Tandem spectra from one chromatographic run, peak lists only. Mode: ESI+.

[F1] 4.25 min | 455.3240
{84.0815, 263}, {133.1075, 308}, {142.0878, 301}, {175.1482, 250}, {201.1680, 352}, {203.1818, 231}, {217.1608, 1000}, {229.1341, 365}, {258.1543, 269}, {259.1140, 256}, {274.1796, 276}, {276.1417, 244}, {285.1679, 423}, {290.2219, 250}, {312.2466, 244}, {324.1847, 244}, {384.0934, 320}, {393.1694, 291}, {393.1840, 260}, {437.0890, 244}, {437.2181, 256}, {438.2698, 705}

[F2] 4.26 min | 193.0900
{65.9942, 346}, {79.0556, 505}, {79.9885, 468}, {93.0844, 202}, {93.9881, 346}, {96.0904, 207}, {105.0703, 356}, {107.0473, 856}, {117.0676, 223}, {119.0847, 255}, {119.0907, 229}, {123.0805, 207}, {133.0396, 245}, {133.1022, 245}, {134.0160, 314}, {135.0446, 1000}, {135.0814, 221}, {165.0716, 373}, {178.0804, 319}, {179.0655, 245}, {179.0732, 682}, {193.0880, 577}

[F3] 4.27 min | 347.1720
{121.0340, 303}, {147.1243, 195}, {163.1214, 172}, {167.0894, 163}, {175.0537, 172}, {194.0078, 163}, {199.0846, 177}, {213.2072, 181}, {214.1325, 208}, {247.1475, 163}, {259.1329, 285}, {265.0788, 158}, {266.1446, 195}, {266.1570, 290}, {280.1641, 163}, {291.0866, 158}, {302.1821, 177}, {304.1927, 1000}, {307.1147, 177}, {329.1886, 334}, {329.2097, 309}, {330.2099, 163}

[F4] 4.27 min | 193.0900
{65.9917, 236}, {68.0588, 357}, {79.9902, 352}, {79.9978, 242}, {81.0705, 435}, {91.0522, 308}, {92.0228, 209}, {92.0290, 374}, {93.9868, 280}, {94.0778, 203}, {107.0504, 1000}, {109.1047, 203}, {119.0859, 291}, {133.0140, 396}, {135.0450, 951}, {135.1164, 236}, {149.0240, 562}, {150.0334, 214}, {160.0879, 253}, {161.0004, 341}, {165.1122, 335}, {179.0737, 849}

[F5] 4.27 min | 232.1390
{91.0616, 319}, {105.0667, 122}, {106.0708, 78}, {106.0786, 109}, {120.0782, 83}, {121.0632, 78}, {126.9957, 124}, {129.0718, 115}, {131.0510, 106}, {132.0762, 215}, {132.0849, 167}, {133.0658, 1000}, {134.0732, 112}, {143.0881, 271}, {145.0793, 185}, {150.1009, 86}, {158.1007, 86}, {175.0491, 78}, {176.0340, 135}, {187.0374, 86}, {189.1511, 112}, {191.0820, 155}

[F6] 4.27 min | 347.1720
{101.1163, 424}, {114.0901, 283}, {133.1042, 283}, {148.0452, 294}, {154.0488, 381}, {167.9916, 446}, {181.0019, 359}, {193.1173, 837}, {211.0860, 413}, {222.1120, 337}, {224.1221, 685}, {230.0770, 304}, {241.0740, 359}, {265.0487, 294}, {269.0865, 565}, {269.1055, 609}, {271.1591, 875}, {289.2358, 402}, {303.1679, 337}, {304.1795, 560}, {304.1906, 646}, {330.2031, 1000}

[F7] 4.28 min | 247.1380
{91.0536, 152}, {93.0705, 338}, {105.0687, 170}, {107.0835, 174}, {117.0709, 310}, {119.0864, 236}, {121.0996, 149}, {121.1091, 103}, {123.0815, 117}, {128.0610, 161}, {129.0696, 122}, {131.0842, 211}, {132.0962, 102}, {143.0840, 103}, {145.1019, 1000}, {146.1078, 149}, {159.1169, 732}, {169.1065, 179}, {175.1567, 232}, {187.1508, 324}, {191.0935, 172}, {230.1015, 112}

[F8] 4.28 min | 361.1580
{82.0342, 134}, {115.0972, 106}, {148.1182, 159}, {152.0819, 106}, {163.1192, 102}, {180.0790, 151}, {207.0719, 114}, {213.1937, 106}, {220.9574, 317}, {227.1339, 146}, {231.1185, 232}, {242.1528, 175}, {244.0389, 203}, {245.1051, 175}, {246.1101, 138}, {275.1481, 122}, {276.1591, 191}, {287.1536, 203}, {303.1404, 1000}, {303.1573, 147}, {304.1481, 163}, {308.1643, 110}

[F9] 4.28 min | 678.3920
{111.0240, 345}, {122.0263, 345}, {165.0692, 298}, {199.1108, 560}, {200.0646, 322}, {223.0607, 333}, {319.1287, 405}, {342.1401, 905}, {377.1693, 369}, {421.0997, 1000}, {421.2003, 345}, {467.1273, 429}, {475.2039, 560}, {510.2336, 393}, {516.7493, 357}, {546.1978, 357}, {572.2939, 655}, {623.1659, 845}, {625.1886, 429}, {645.6831, 357}, {661.1942, 333}, {669.8330, 405}

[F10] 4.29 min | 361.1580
{82.0669, 111}, {173.1058, 128}, {176.9659, 218}, {180.0497, 202}, {190.1320, 202}, {199.1416, 136}, {201.1688, 181}, {205.0951, 227}, {215.1144, 185}, {231.1226, 161}, {239.1821, 157}, {245.1225, 136}, {246.0743, 136}, {277.0768, 173}, {280.1538, 120}, {285.0374, 165}, {285.0790, 152}, {289.1658, 282}, {298.0185, 140}, {303.1302, 200}, {303.1445, 1000}, {321.1614, 124}

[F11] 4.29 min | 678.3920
{140.0308, 190}, {140.0390, 367}, {140.0690, 237}, {143.0793, 190}, {213.1314, 264}, {214.1465, 224}, {255.1181, 231}, {266.0471, 420}, {303.1738, 197}, {315.1787, 264}, {320.1470, 305}, {364.0953, 224}, {409.1886, 197}, {492.7284, 217}, {497.1216, 292}, {557.2219, 231}, {578.3964, 1000}, {579.3790, 488}, {579.4044, 305}, {598.1093, 203}, {625.1736, 197}, {651.6954, 298}

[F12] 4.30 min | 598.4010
{114.0898, 637}, {118.0898, 381}, {131.0916, 274}, {141.0768, 646}, {227.1790, 311}, {227.1864, 319}, {228.1606, 354}, {309.2120, 257}, {315.0693, 584}, {340.2548, 354}, {341.2634, 593}, {356.2300, 372}, {369.3011, 336}, {426.2577, 266}, {434.6644, 319}, {436.3264, 438}, {440.0743, 310}, {455.1965, 257}, {467.3128, 336}, {471.3551, 345}, {513.2261, 867}, {580.4174, 1000}

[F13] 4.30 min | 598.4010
{128.0695, 613}, {161.1279, 427}, {177.0201, 481}, {227.1717, 514}, {228.1577, 501}, {241.1478, 425}, {241.1585, 537}, {244.2019, 733}, {245.0766, 405}, {286.1093, 459}, {341.2474, 503}, {342.2612, 601}, {355.2239, 492}, {398.1080, 416}, {449.3270, 459}, {454.3310, 864}, {455.3265, 481}, {471.3688, 689}, {574.8063, 580}, {580.3989, 809}, {580.4155, 1000}, {582.1718, 470}

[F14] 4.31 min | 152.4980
{58.0632, 400}, {67.0585, 382}, {70.9896, 890}, {92.0530, 563}, {99.0135, 327}, {99.9710, 400}, {109.0520, 654}, {117.0715, 327}, {124.9645, 527}, {126.0432, 1000}, {127.0504, 363}, {136.0695, 854}, {138.0285, 363}

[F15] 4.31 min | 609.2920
{99.0101, 312}, {112.1166, 1000}, {120.0841, 366}, {128.0653, 462}, {220.0810, 484}, {305.1390, 322}, {326.2575, 333}, {329.1751, 333}, {334.0972, 462}, {359.1029, 322}, {400.6707, 333}, {410.7785, 656}, {411.1348, 333}, {412.1150, 344}, {429.0578, 333}, {482.2188, 613}, {486.3155, 322}, {517.3664, 322}, {548.4189, 366}, {557.8074, 441}, {573.2493, 677}, {592.3657, 677}

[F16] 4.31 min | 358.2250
{114.0927, 62}, {123.0783, 54}, {124.0817, 54}, {131.0852, 56}, {148.1174, 68}, {150.0986, 101}, {166.1222, 465}, {175.0814, 76}, {175.1142, 71}, {184.1329, 1000}, {184.1450, 137}, {185.1350, 62}, {185.1466, 64}, {207.0702, 51}, {229.0884, 56}, {240.1632, 126}, {245.1039, 62}, {258.1713, 144}, {259.1252, 57}, {259.1354, 132}, {276.1785, 65}, {301.1259, 75}

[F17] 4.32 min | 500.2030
{124.0895, 444}, {127.1131, 357}, {168.0821, 294}, {173.1329, 357}, {177.0996, 365}, {239.2029, 246}, {277.0835, 246}, {281.0901, 389}, {282.0661, 365}, {299.0707, 238}, {309.0775, 389}, {356.1156, 254}, {377.0675, 270}, {381.0837, 294}, {447.2960, 254}, {458.1694, 294}, {464.2365, 429}, {480.1835, 421}, {482.2696, 1000}, {483.0915, 516}, {483.2328, 365}, {483.2878, 238}

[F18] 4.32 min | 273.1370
{85.0381, 631}, {106.0076, 438}, {111.0406, 491}, {112.0839, 1000}, {112.1132, 526}, {123.0855, 824}, {125.0943, 456}, {145.1041, 491}, {149.1046, 491}, {151.1128, 456}, {161.0587, 930}, {170.0817, 667}, {171.0818, 526}, {200.0949, 438}, {204.8151, 491}, {213.1356, 456}, {217.0506, 456}, {217.1614, 790}, {220.1274, 508}, {225.8642, 894}, {239.0932, 614}, {259.1044, 806}

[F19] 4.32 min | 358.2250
{106.0794, 116}, {129.0802, 143}, {131.0927, 200}, {138.1300, 233}, {149.0289, 233}, {152.9937, 96}, {157.0672, 90}, {162.0538, 125}, {166.1237, 346}, {184.1354, 1000}, {219.1049, 104}, {224.1697, 107}, {234.0551, 104}, {235.0812, 122}, {246.1490, 93}, {258.1720, 131}, {259.1355, 137}, {296.1710, 149}, {300.1073, 99}, {316.0954, 179}, {322.2084, 99}, {341.1564, 122}

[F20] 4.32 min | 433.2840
{73.0289, 529}, {107.0930, 694}, {127.0390, 482}, {169.0997, 459}, {180.1496, 529}, {183.1168, 494}, {183.1254, 447}, {187.1524, 600}, {198.9935, 635}, {239.1483, 659}, {251.0470, 482}, {251.1770, 494}, {261.9995, 694}, {272.0889, 541}, {299.1493, 471}, {341.1815, 553}, {352.1698, 529}, {392.2072, 529}, {415.1219, 588}, {416.2554, 494}, {422.3494, 553}, {433.2785, 1000}

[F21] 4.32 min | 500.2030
{85.0300, 417}, {199.1558, 819}, {217.1263, 430}, {280.2035, 639}, {287.1622, 514}, {309.1909, 430}, {324.1997, 527}, {335.0958, 472}, {337.2052, 527}, {363.2149, 819}, {371.2964, 611}, {419.4626, 653}, {422.1185, 458}, {435.2878, 750}, {439.2071, 449}, {442.0622, 430}, {457.1935, 597}, {465.3089, 847}, {482.2766, 1000}, {482.2950, 541}, {483.2313, 651}, {483.2465, 522}

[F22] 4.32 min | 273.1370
{83.0869, 658}, {87.0483, 618}, {101.0525, 329}, {105.0719, 553}, {109.0072, 329}, {124.0229, 474}, {133.0651, 487}, {139.0812, 355}, {145.0389, 368}, {155.1608, 368}, {158.0700, 698}, {163.1081, 842}, {169.0675, 500}, {191.1114, 408}, {193.1385, 368}, {209.0921, 342}, {217.1416, 342}, {222.0996, 355}, {225.1392, 382}, {228.0797, 618}, {246.0800, 408}, {246.1120, 1000}

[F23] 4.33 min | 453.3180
{100.1148, 112}, {127.0428, 49}, {137.1373, 54}, {182.1583, 112}, {209.1590, 272}, {209.1683, 662}, {210.1526, 404}, {211.1617, 63}, {226.1892, 184}, {228.1569, 54}, {293.0571, 61}, {313.1243, 55}, {315.2182, 49}, {326.2874, 71}, {335.2568, 68}, {336.2295, 219}, {336.2442, 114}, {337.2435, 94}, {417.3121, 79}, {435.3335, 1000}, {436.3259, 204}, {436.3476, 109}

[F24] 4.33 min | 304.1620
{93.0703, 225}, {135.0315, 185}, {144.0877, 371}, {145.0171, 213}, {167.0728, 315}, {170.1030, 287}, {172.0837, 225}, {192.1860, 371}, {200.1430, 191}, {216.1001, 517}, {217.1172, 224}, {218.1096, 382}, {220.1375, 174}, {223.1152, 185}, {242.0627, 169}, {244.0442, 157}, {247.1921, 219}, {258.1883, 1000}, {259.2065, 410}, {271.1262, 174}, {273.2046, 275}, {288.1064, 230}

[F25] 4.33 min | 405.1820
{113.0791, 467}, {130.0607, 1000}, {143.1228, 308}, {159.1183, 280}, {197.1410, 551}, {227.0828, 821}, {233.1280, 458}, {255.1071, 308}, {260.8463, 570}, {280.1180, 318}, {315.1763, 280}, {327.0151, 346}, {333.2813, 523}, {359.1791, 271}, {365.0970, 925}, {365.7406, 654}, {370.1168, 383}, {387.1042, 504}, {388.1357, 374}, {388.1657, 271}, {388.2206, 495}, {405.1839, 331}

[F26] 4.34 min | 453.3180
{100.1160, 89}, {209.1673, 540}, {210.1504, 304}, {210.1595, 95}, {211.1640, 42}, {225.1376, 43}, {226.1977, 217}, {227.1748, 41}, {228.1605, 83}, {238.1449, 51}, {294.2195, 46}, {326.2785, 124}, {336.2230, 146}, {336.2346, 57}, {337.2334, 99}, {373.2022, 47}, {409.6924, 41}, {410.1587, 43}, {435.3318, 1000}, {435.3653, 45}, {436.2583, 45}, {436.3397, 430}

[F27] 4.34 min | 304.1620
{69.0351, 241}, {121.1019, 269}, {147.1895, 425}, {149.0268, 234}, {153.1422, 269}, {170.0376, 227}, {170.0518, 213}, {175.1107, 220}, {204.1063, 567}, {204.9459, 312}, {204.9764, 269}, {205.1274, 213}, {216.1030, 603}, {217.1127, 220}, {231.0849, 255}, {248.0561, 241}, {256.1347, 255}, {257.1419, 404}, {258.1881, 1000}, {269.0582, 326}, {271.0615, 248}, {286.2232, 404}

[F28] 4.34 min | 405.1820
{145.1111, 328}, {150.0648, 244}, {161.0987, 213}, {169.0892, 274}, {176.1423, 213}, {182.0844, 213}, {187.0368, 259}, {213.0972, 366}, {219.1536, 328}, {220.1743, 229}, {237.1543, 229}, {241.1478, 762}, {249.1543, 206}, {260.1257, 267}, {287.0439, 236}, {318.2545, 320}, {345.1969, 251}, {359.1235, 1000}, {359.1677, 229}, {365.0280, 388}, {369.2089, 305}, {388.2997, 236}

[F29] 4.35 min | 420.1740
{114.0899, 141}, {120.0829, 195}, {146.9418, 195}, {147.1144, 161}, {153.1321, 182}, {203.1161, 206}, {204.0729, 168}, {220.0591, 161}, {286.1675, 151}, {299.0662, 171}, {340.1896, 141}, {358.1969, 700}, {358.2127, 280}, {359.2054, 148}, {374.1941, 147}, {376.2086, 151}, {384.1947, 195}, {392.2245, 212}, {402.1966, 1000}, {403.1917, 511}, {403.2101, 139}, {403.2581, 315}

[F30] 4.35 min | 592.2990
{103.0412, 1000}, {133.0868, 148}, {147.0679, 314}, {177.1104, 99}, {191.0930, 123}, {207.1196, 125}, {235.1285, 173}, {247.0885, 101}, {249.1045, 160}, {264.1258, 97}, {272.0116, 108}, {276.0492, 103}, {279.1432, 94}, {378.0789, 81}, {383.1088, 81}, {416.1968, 99}, {441.2415, 101}, {480.1340, 114}, {519.7421, 77}, {554.6779, 81}, {575.2627, 160}, {592.3070, 170}

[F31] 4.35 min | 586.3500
{92.0446, 437}, {144.0649, 391}, {231.0994, 437}, {251.0995, 547}, {278.2178, 391}, {299.1103, 391}, {311.1791, 563}, {329.0304, 797}, {340.1009, 391}, {347.1001, 563}, {355.1361, 625}, {363.1762, 422}, {382.0942, 391}, {384.1393, 734}, {425.0974, 1000}, {466.2590, 938}, {469.1610, 391}, {476.2066, 437}, {493.2737, 547}, {506.2666, 391}, {556.0924, 422}, {569.2816, 531}

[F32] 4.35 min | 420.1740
{130.9859, 97}, {175.1046, 97}, {182.0824, 324}, {187.1484, 113}, {200.0737, 124}, {213.1056, 171}, {242.0313, 179}, {248.0890, 148}, {285.0263, 153}, {318.2431, 103}, {338.1333, 121}, {340.1123, 124}, {358.1980, 324}, {359.1980, 145}, {374.1922, 176}, {376.2113, 181}, {377.2205, 176}, {402.1909, 1000}, {402.2090, 151}, {403.1938, 367}, {403.2141, 99}, {420.1695, 107}

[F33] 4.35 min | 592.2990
{103.0351, 690}, {103.0420, 1000}, {103.0465, 438}, {103.0772, 321}, {131.0701, 367}, {133.0880, 504}, {147.0613, 472}, {147.0713, 557}, {177.1134, 262}, {177.1228, 332}, {191.0932, 437}, {207.1197, 274}, {214.1295, 286}, {235.1224, 717}, {254.1475, 274}, {275.1113, 309}, {447.2817, 327}, {493.3229, 350}, {532.4326, 251}, {549.3167, 292}, {556.7231, 356}, {574.4081, 397}

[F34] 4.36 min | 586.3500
{113.0745, 337}, {120.0851, 573}, {127.0508, 697}, {179.0328, 371}, {213.1203, 371}, {267.1648, 371}, {277.1887, 337}, {283.1597, 528}, {375.0373, 337}, {387.1609, 337}, {389.7292, 641}, {397.0205, 1000}, {398.2381, 394}, {423.2793, 405}, {456.2158, 551}, {459.1593, 416}, {512.2661, 405}, {524.1506, 337}, {565.5897, 427}, {568.3069, 360}, {569.1597, 528}, {569.2628, 438}

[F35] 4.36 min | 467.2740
{132.0130, 663}, {215.1480, 92}, {269.0311, 95}, {275.1702, 174}, {277.0899, 170}, {283.1786, 110}, {297.1901, 97}, {301.1909, 109}, {303.1992, 162}, {317.1467, 100}, {335.1670, 122}, {347.1887, 157}, {349.2019, 141}, {379.1570, 1000}, {385.9786, 88}, {391.2731, 146}, {403.2702, 129}, {422.3161, 125}, {423.2971, 103}, {424.3031, 246}, {449.3098, 157}, {450.3131, 89}

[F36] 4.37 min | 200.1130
{119.0658, 33}, {173.0634, 22}, {184.1134, 103}, {184.1234, 30}, {185.1205, 1000}, {186.1248, 100}

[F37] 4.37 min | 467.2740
{132.0135, 1000}, {161.1328, 100}, {200.1223, 101}, {201.1300, 88}, {205.1608, 99}, {225.1666, 112}, {303.1927, 234}, {303.2042, 394}, {305.1776, 94}, {305.2038, 84}, {347.1872, 400}, {349.2016, 249}, {379.1523, 823}, {379.1715, 341}, {381.2811, 165}, {385.9700, 124}, {403.3008, 90}, {404.1853, 167}, {423.2894, 137}, {449.3077, 304}, {450.2120, 215}, {450.3037, 121}

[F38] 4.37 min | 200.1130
{113.9946, 35}, {115.9968, 23}, {116.9262, 20}, {131.0975, 27}, {152.8794, 21}, {170.0996, 65}, {171.1223, 35}, {184.1117, 163}, {185.1213, 1000}, {186.1228, 171}

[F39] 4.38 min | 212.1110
{82.0743, 94}, {93.0698, 115}, {97.0458, 112}, {108.0775, 85}, {108.0828, 83}, {129.0699, 105}, {130.0673, 94}, {140.1054, 91}, {144.0157, 98}, {144.0524, 84}, {159.0842, 91}, {167.0701, 154}, {169.0948, 91}, {169.1108, 108}, {170.0990, 84}, {182.0964, 220}, {183.1064, 101}, {184.1092, 121}, {184.1188, 497}, {196.1149, 1000}, {197.1104, 427}, {197.1214, 748}

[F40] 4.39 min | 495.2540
{81.0403, 783}, {109.0318, 866}, {140.0371, 600}, {145.1099, 983}, {189.0707, 483}, {240.1476, 516}, {263.1250, 566}, {281.1502, 750}, {300.1522, 590}, {312.2324, 1000}, {321.1788, 550}, {323.1024, 550}, {358.0667, 516}, {371.0688, 500}, {378.1704, 566}, {391.1174, 550}, {410.1960, 516}, {414.3296, 566}, {418.1764, 717}, {442.2570, 500}, {451.2479, 650}, {478.2096, 683}

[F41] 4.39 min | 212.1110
{82.9889, 132}, {88.9551, 86}, {91.0556, 148}, {99.0439, 142}, {115.0873, 92}, {131.0702, 77}, {135.0098, 102}, {140.1470, 163}, {153.9853, 105}, {156.0851, 234}, {168.0722, 80}, {168.0868, 268}, {169.0999, 145}, {172.0928, 163}, {184.1120, 412}, {190.0112, 77}, {190.0951, 102}, {196.1113, 1000}, {197.1210, 427}, {198.0368, 99}, {198.1320, 163}, {201.0535, 77}

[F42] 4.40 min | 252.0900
{109.0256, 70}, {114.1284, 81}, {115.0554, 79}, {122.1012, 64}, {128.0226, 110}, {137.0098, 88}, {145.0716, 110}, {148.0400, 88}, {152.0370, 86}, {161.0607, 103}, {163.0693, 64}, {167.0864, 107}, {170.0798, 64}, {193.0983, 72}, {195.1953, 81}, {206.1195, 1000}, {207.1293, 118}, {209.0636, 138}, {210.0859, 62}, {210.1128, 156}, {212.0588, 90}, {222.0800, 72}

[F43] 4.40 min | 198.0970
{72.9856, 227}, {72.9909, 127}, {80.0535, 158}, {89.9449, 82}, {91.0563, 188}, {97.9382, 90}, {105.0703, 332}, {111.1172, 82}, {115.0545, 108}, {116.9786, 479}, {117.0426, 82}, {143.0831, 102}, {158.0992, 201}, {167.0818, 166}, {168.0809, 98}, {170.0949, 444}, {181.0887, 106}, {182.0975, 1000}, {183.1028, 359}, {185.1082, 90}, {196.1166, 275}, {198.0994, 117}

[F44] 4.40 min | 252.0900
{110.0093, 64}, {121.0219, 114}, {124.9982, 77}, {138.0557, 69}, {140.0064, 114}, {150.0581, 74}, {150.0697, 72}, {152.9142, 66}, {157.0928, 74}, {162.0525, 69}, {165.0280, 88}, {173.1322, 88}, {181.1139, 162}, {190.0891, 106}, {194.0670, 93}, {194.1894, 106}, {206.1212, 1000}, {206.1787, 74}, {207.1307, 72}, {222.0848, 66}, {237.0646, 93}, {237.1046, 130}

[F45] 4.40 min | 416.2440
{89.0576, 360}, {89.0668, 756}, {143.1052, 289}, {165.0622, 393}, {177.1094, 474}, {222.0423, 274}, {283.0369, 267}, {322.2573, 415}, {329.1754, 477}, {329.2008, 504}, {355.1713, 467}, {357.1521, 682}, {357.1772, 267}, {366.1071, 304}, {375.1701, 1000}, {375.1958, 548}, {375.2131, 578}, {375.2325, 717}, {376.1870, 439}, {399.2070, 400}, {399.2748, 274}, {408.2864, 296}

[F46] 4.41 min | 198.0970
{72.9852, 205}, {82.0699, 170}, {107.0901, 159}, {115.0643, 277}, {116.9808, 185}, {120.9520, 200}, {124.0289, 175}, {129.0724, 185}, {138.1088, 190}, {157.0897, 205}, {158.1004, 1000}, {165.0766, 190}, {168.0754, 252}, {168.0869, 323}, {169.0724, 175}, {170.0940, 257}, {181.0965, 246}, {182.0923, 648}, {182.1017, 352}, {183.1003, 734}, {184.0449, 170}, {184.1124, 221}

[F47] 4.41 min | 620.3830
{107.0465, 459}, {149.0626, 934}, {227.1096, 738}, {260.1621, 443}, {284.1962, 443}, {304.2232, 459}, {340.2013, 656}, {370.6572, 476}, {401.1179, 804}, {406.7155, 508}, {467.2093, 967}, {469.2400, 590}, {492.3642, 443}, {493.3589, 607}, {496.0695, 459}, {511.2127, 557}, {517.0443, 967}, {557.3810, 1000}, {559.2196, 508}, {575.2513, 623}, {591.3627, 443}, {606.4346, 443}

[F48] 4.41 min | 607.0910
{147.1239, 62}, {270.2280, 65}, {369.2315, 92}, {409.1992, 68}, {431.0814, 97}, {445.0648, 71}, {459.0658, 60}, {467.7241, 77}, {475.1225, 65}, {483.0615, 68}, {483.0821, 60}, {486.0982, 71}, {503.0927, 127}, {512.0668, 100}, {525.0818, 191}, {527.0936, 101}, {553.0931, 71}, {571.0792, 226}, {571.0980, 142}, {572.0900, 128}, {589.0992, 1000}, {590.1028, 240}

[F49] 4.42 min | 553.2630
{85.0314, 51}, {103.0611, 69}, {143.0760, 51}, {149.0490, 77}, {176.0379, 114}, {185.0358, 53}, {187.0395, 57}, {249.2168, 55}, {277.8765, 73}, {343.2035, 57}, {354.0764, 53}, {366.1554, 61}, {372.1666, 53}, {373.0641, 53}, {377.3576, 57}, {383.4725, 55}, {412.1567, 59}, {422.1400, 79}, {453.1754, 71}, {508.1494, 77}, {516.5182, 53}, {553.2667, 1000}

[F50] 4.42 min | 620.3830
{233.1626, 378}, {245.1066, 433}, {286.1232, 389}, {299.0678, 456}, {321.1329, 378}, {323.1262, 366}, {367.6694, 444}, {376.1971, 366}, {379.0740, 378}, {440.0372, 433}, {445.2072, 489}, {449.6921, 433}, {453.3346, 366}, {459.2480, 1000}, {489.1218, 611}, {520.4037, 467}, {531.1805, 356}, {542.3635, 389}, {568.3581, 433}, {583.8810, 378}, {585.1696, 333}, {603.3450, 433}

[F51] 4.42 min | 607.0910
{123.0513, 102}, {133.1077, 106}, {409.1808, 138}, {416.7390, 124}, {434.2620, 95}, {457.0888, 117}, {472.8638, 93}, {483.0769, 107}, {485.0927, 93}, {501.0888, 95}, {505.2561, 86}, {509.0889, 88}, {511.6920, 93}, {529.0760, 100}, {533.0572, 102}, {571.0958, 130}, {571.2885, 107}, {572.0831, 93}, {589.0990, 1000}, {589.1284, 157}, {590.0966, 115}, {590.1195, 221}

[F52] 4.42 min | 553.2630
{115.0869, 331}, {120.0873, 266}, {213.1351, 331}, {241.0582, 355}, {263.0753, 299}, {266.0207, 242}, {266.1413, 460}, {277.1438, 274}, {282.1213, 508}, {284.1450, 428}, {308.1920, 323}, {311.1867, 1000}, {312.1261, 274}, {325.0867, 444}, {335.1439, 258}, {343.0587, 250}, {361.0933, 307}, {373.1905, 242}, {408.1404, 242}, {455.1165, 274}, {466.2967, 242}, {513.8146, 266}

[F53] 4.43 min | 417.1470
{91.0551, 378}, {162.0583, 439}, {165.1312, 378}, {218.0417, 415}, {222.0531, 610}, {226.0812, 439}, {237.1973, 402}, {240.1595, 402}, {262.9775, 439}, {273.1385, 711}, {287.0836, 537}, {319.1888, 561}, {335.0905, 732}, {345.1216, 671}, {346.2089, 427}, {355.1755, 512}, {357.1565, 439}, {357.2259, 476}, {364.2645, 427}, {376.2181, 1000}, {377.1934, 695}, {400.2397, 500}

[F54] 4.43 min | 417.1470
{127.0731, 288}, {134.1193, 317}, {136.0812, 394}, {140.1104, 366}, {147.1258, 288}, {175.1618, 346}, {181.1122, 433}, {182.0918, 394}, {213.1125, 356}, {231.0691, 337}, {239.1134, 337}, {257.1544, 577}, {266.1043, 337}, {273.1365, 625}, {285.2062, 442}, {309.1527, 317}, {355.1776, 1000}, {356.2383, 298}, {371.2086, 635}, {376.2100, 760}, {377.1680, 298}, {399.2667, 414}

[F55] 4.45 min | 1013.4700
{240.1019, 13}, {247.1919, 36}, {302.1370, 28}, {370.1334, 12}, {405.1859, 15}, {496.7793, 17}, {605.2567, 17}, {670.1266, 13}, {702.9055, 21}, {798.2633, 17}, {863.2447, 22}, {869.4030, 12}, {871.2773, 65}, {873.1765, 13}, {897.1422, 12}, {935.2883, 14}, {951.4271, 12}, {956.7362, 23}, {968.4881, 14}, {978.3249, 12}, {983.5061, 13}, {1013.4593, 1000}

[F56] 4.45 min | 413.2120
{95.0659, 407}, {100.1186, 500}, {103.0457, 1000}, {185.1370, 581}, {201.0546, 616}, {221.1134, 569}, {231.0689, 395}, {235.2203, 953}, {237.1009, 383}, {237.1163, 488}, {247.0699, 383}, {253.1024, 442}, {275.0605, 383}, {292.0709, 616}, {295.1703, 476}, {322.0567, 418}, {345.1142, 790}, {355.1327, 510}, {373.2071, 914}, {373.2164, 459}, {377.1616, 442}, {413.2070, 500}

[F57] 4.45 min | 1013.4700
{71.9797, 130}, {115.0450, 53}, {194.1618, 37}, {573.1525, 86}, {690.3057, 33}, {720.3199, 34}, {771.7839, 34}, {815.4605, 42}, {816.1843, 36}, {850.3165, 38}, {852.3719, 107}, {853.3698, 44}, {854.4033, 40}, {863.3727, 38}, {895.8382, 37}, {947.4347, 40}, {975.2241, 103}, {976.1820, 37}, {981.9988, 42}, {988.1689, 38}, {1009.3613, 34}, {1013.4592, 1000}

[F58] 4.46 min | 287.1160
{81.0742, 239}, {121.1040, 137}, {141.0325, 120}, {161.0754, 257}, {165.0678, 102}, {170.1050, 120}, {195.0917, 109}, {205.0947, 243}, {206.1149, 204}, {211.0806, 155}, {215.1281, 1000}, {216.1294, 158}, {225.0589, 102}, {241.0490, 99}, {242.1494, 102}, {250.1213, 130}, {252.2340, 106}, {252.9315, 99}, {257.0799, 102}, {270.0883, 127}, {270.1843, 162}, {270.2372, 190}

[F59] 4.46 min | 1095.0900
{259.0912, 276}, {806.8372, 575}, {845.7925, 276}, {914.9664, 322}, {950.9813, 287}, {1024.0721, 333}, {1024.3887, 299}, {1048.7218, 368}, {1048.7484, 310}, {1049.0939, 276}, {1049.5645, 322}, {1070.6091, 322}, {1077.4443, 425}, {1078.6904, 345}, {1081.4487, 333}, {1081.5055, 310}, {1088.0968, 679}, {1092.3414, 437}, {1092.5630, 333}, {1092.6051, 1000}, {1093.2607, 414}, {1093.4375, 609}

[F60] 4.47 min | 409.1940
{155.0541, 227}, {168.1463, 546}, {173.0683, 614}, {178.0691, 333}, {201.1454, 235}, {221.0770, 250}, {227.1412, 227}, {243.0150, 364}, {247.0838, 288}, {252.0500, 531}, {267.1785, 265}, {299.2151, 432}, {313.0782, 652}, {316.9738, 280}, {329.1237, 227}, {330.0023, 280}, {330.0662, 227}, {349.9420, 296}, {363.1628, 623}, {363.2236, 417}, {373.1653, 250}, {391.2159, 1000}

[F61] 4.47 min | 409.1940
{84.0507, 284}, {91.0586, 217}, {131.0955, 356}, {147.0441, 384}, {211.0706, 278}, {225.1641, 228}, {247.1013, 239}, {249.1079, 217}, {252.0713, 278}, {257.0942, 239}, {299.0694, 262}, {306.1849, 368}, {309.1752, 340}, {328.2034, 278}, {329.1920, 273}, {330.2052, 256}, {363.1761, 317}, {365.0489, 250}, {391.1734, 384}, {391.2100, 492}, {391.2281, 1000}, {392.2259, 657}

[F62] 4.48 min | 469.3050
{95.0934, 303}, {133.1022, 245}, {135.0841, 282}, {135.1213, 271}, {145.1082, 711}, {147.1142, 340}, {171.0798, 319}, {175.1534, 517}, {183.1154, 314}, {189.1588, 266}, {205.1615, 436}, {213.1369, 296}, {223.1765, 452}, {231.1381, 698}, {328.2134, 266}, {409.3130, 840}, {411.3008, 404}, {415.3017, 261}, {434.3125, 250}, {451.3144, 1000}, {451.3322, 908}, {469.2996, 572}

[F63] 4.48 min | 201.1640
{91.0036, 201}, {105.0520, 433}, {109.1084, 186}, {119.0899, 240}, {120.0803, 488}, {122.9428, 186}, {124.9204, 193}, {127.1104, 1000}, {127.1171, 187}, {128.0539, 192}, {128.0624, 232}, {128.0709, 224}, {131.0858, 526}, {144.0817, 193}, {145.1008, 186}, {158.0933, 193}, {172.1166, 464}, {173.1002, 209}, {173.1151, 186}, {174.1220, 660}, {174.1339, 371}, {184.1734, 688}

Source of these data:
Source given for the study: cover crops
Preparation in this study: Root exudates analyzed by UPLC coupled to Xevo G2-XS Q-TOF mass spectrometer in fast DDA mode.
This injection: material: root exudate
Data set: CoverCrop RootExudates LCMS/MS DDA
Tags: cover crops
